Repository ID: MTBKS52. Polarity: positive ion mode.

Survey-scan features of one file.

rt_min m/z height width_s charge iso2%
0.07 186.954 2.1e1 6 - -
0.09 117.940 2.5e1 6 - -
0.14 143.960 2.3e1 4 - -
0.14 102.016 1.5e1 2 - -
0.14 139.966 1.4e1 9 - -
0.17 186.959 2.7e1 11 - -
0.19 117.938 2.3e1 6 - -
0.24 145.933 2.6e1 13 - -
0.30 158.004 2.2e1 21 - -
0.30 143.963 2.2e1 2 - -
0.30 102.019 1.7e1 13 - -
0.30 145.931 1.4e1 4 - -
0.41 114.975 1.3e1 7 - -
0.44 186.956 2.6e1 4 - -
0.47 158.962 7.3e1 6 - -
0.49 128.959 3.8e1 4 - -
0.49 118.947 1.6e1 6 - -
0.51 117.941 2.3e1 10 - -
0.57 158.962 6.4e1 6 - -
0.58 145.936 3.6e1 10 - -
0.58 186.960 3.0e1 7 - -
0.58 117.943 2.2e1 3 - -
0.59 142.970 1.4e1 4 - -
0.60 143.967 2.4e1 6 - -
0.63 145.932 2.3e1 4 - -
0.63 118.948 1.7e1 5 - -
0.65 128.955 4.8e1 10 - -
0.66 158.965 7.3e1 4 - -
0.69 146.169 5.6e1 4 - -
0.70 498.883 8.3e1 4 - -
0.70 123.046 3.9e1 4 - -
0.70 241.995 3.7e1 4 - -
0.70 356.917 3.0e1 3 - -
0.70 417.855 2.4e1 4 - -
0.70 232.918 2.2e1 4 - -
0.70 928.747 2.1e1 3 - -
0.70 956.739 2.0e1 4 - -
0.71 755.804 8.0e1 3 1 -
0.71 214.911 7.5e1 3 - -
0.71 614.843 7.5e1 4 - -
0.71 869.772 7.3e1 3 - -
0.71 451.881 7.1e1 4 - -
0.71 453.871 5.7e1 3 - -
0.71 726.815 5.5e1 4 - -
0.71 112.974 5.3e1 4 - -
0.71 557.830 4.8e1 3 - -
0.71 682.785 3.9e1 3 - -
0.71 110.685 3.6e1 2 - -
0.71 538.850 3.4e1 4 - -
0.71 130.021 3.1e1 4 - -
0.71 784.772 3.1e1 4 - -
0.71 982.748 3.0e1 3 - -
0.71 116.993 3.0e1 4 - -
0.71 368.862 2.9e1 3 - -
0.71 855.768 2.6e1 2 - -
0.71 839.788 2.5e1 3 - -
0.71 536.863 2.2e1 4 - -
0.71 1042.720 1.9e1 2 - -
0.71 940.734 1.6e1 3 - -
0.71 901.730 1.6e1 4 - -
0.72 584.854 8.1e1 4 1 -
0.72 528.852 7.5e1 3 - -
0.72 255.936 6.7e1 4 - -
0.72 497.882 6.4e1 4 - -
0.72 129.034 6.1e1 4 - -
0.72 100.032 5.0e1 5 - -
0.72 499.871 4.9e1 4 - -
0.72 724.810 3.9e1 4 - -
0.72 152.038 3.8e1 4 - -
0.72 105.011 3.8e1 4 - -
0.72 470.888 3.4e1 3 - -
0.72 203.969 3.2e1 4 - -
0.72 481.828 2.9e1 4 - -
0.72 153.039 2.9e1 3 - -
0.72 758.786 2.9e1 4 - -
0.72 149.959 2.6e1 2 - -
0.72 984.730 2.4e1 3 - -
0.72 110.268 2.4e1 2 - -
0.72 925.764 2.3e1 3 - -
0.72 228.957 2.0e1 3 - -
0.72 471.872 1.9e1 2 - -
0.72 1213.666 1.6e1 3 - -
0.72 1097.705 1.5e1 4 - -
0.73 231.922 6.6e1 4 - -
0.73 673.790 6.4e1 3 - -
0.73 868.779 5.6e1 3 - -
0.73 110.322 4.9e1 4 - -
0.73 215.912 3.4e1 2 - -
0.73 153.035 2.6e1 5 - -
0.73 218.981 2.0e1 3 - -
0.73 113.976 1.7e1 3 - -
0.74 115.996 3.2e1 3 - -
0.79 694.629 6.4e1 2 - -
0.79 207.888 7.3e1 3 - -
0.84 187.028 5.5e1 3 - -
0.85 305.124 5.8e1 5 - -
0.85 116.039 5.2e1 2 - -
0.85 336.931 4.2e1 4 - -
0.85 214.058 6.7e1 2 - -
0.85 176.892 3.4e1 3 - -
